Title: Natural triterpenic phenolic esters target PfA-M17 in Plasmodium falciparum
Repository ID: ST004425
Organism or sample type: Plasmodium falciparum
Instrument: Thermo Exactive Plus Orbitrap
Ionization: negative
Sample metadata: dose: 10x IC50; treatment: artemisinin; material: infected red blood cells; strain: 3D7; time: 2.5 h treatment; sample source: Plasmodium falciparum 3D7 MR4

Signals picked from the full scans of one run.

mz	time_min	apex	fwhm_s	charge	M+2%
562.421	20.18	9.9e5	4	1	-
448.305	20.18	8.5e5	5	-	-
433.344	20.18	8.0e5	4	-	-
251.176	20.18	6.7e5	4	-	-
265.191	20.18	6.1e5	7	-	-
460.330	20.18	5.6e5	4	-	-
424.353	20.18	4.8e5	5	-	-
465.303	20.18	4.3e5	17	-	-
371.290	20.19	4.4e6	11	1	-
370.259	20.19	2.6e6	8	1	-
302.233	20.19	2.3e6	8	1	-
509.358	20.19	2.0e6	8	1	-
313.249	20.19	1.6e6	6	1	-
328.248	20.19	1.5e6	6	-	-
378.264	20.19	1.4e6	6	1	-
361.249	20.19	1.4e6	10	-	-
484.374	20.19	1.3e6	5	1	-
373.261	20.19	1.0e6	6	-	-
567.436	20.19	8.9e5	4	-	-
391.259	20.19	8.3e5	8	-	-
323.270	20.19	7.0e5	8	-	-
400.233	20.19	6.2e5	5	-	-
311.270	20.19	6.1e5	4	-	-
429.368	20.19	6.1e5	6	-	-
513.389	20.19	5.5e5	4	-	-
349.225	20.19	4.6e5	6	-	-
329.280	20.19	4.5e5	11	-	-
609.519	20.19	4.1e5	4	-	-
451.353	20.20	9.7e5	6	1	-
565.420	20.20	8.2e5	4	-	-
482.358	20.20	8.0e5	6	-	-
618.446	20.20	7.3e5	3	-	-
464.300	20.20	5.9e5	6	-	-
527.405	20.20	5.7e5	4	-	-
424.306	20.20	4.9e5	5	-	-
269.211	20.20	4.8e5	7	-	-
636.494	20.20	4.4e5	12	-	-
405.275	20.21	1.6e6	25	1	-
336.236	20.21	1.4e6	4	-	-
330.264	20.21	7.8e5	6	-	-
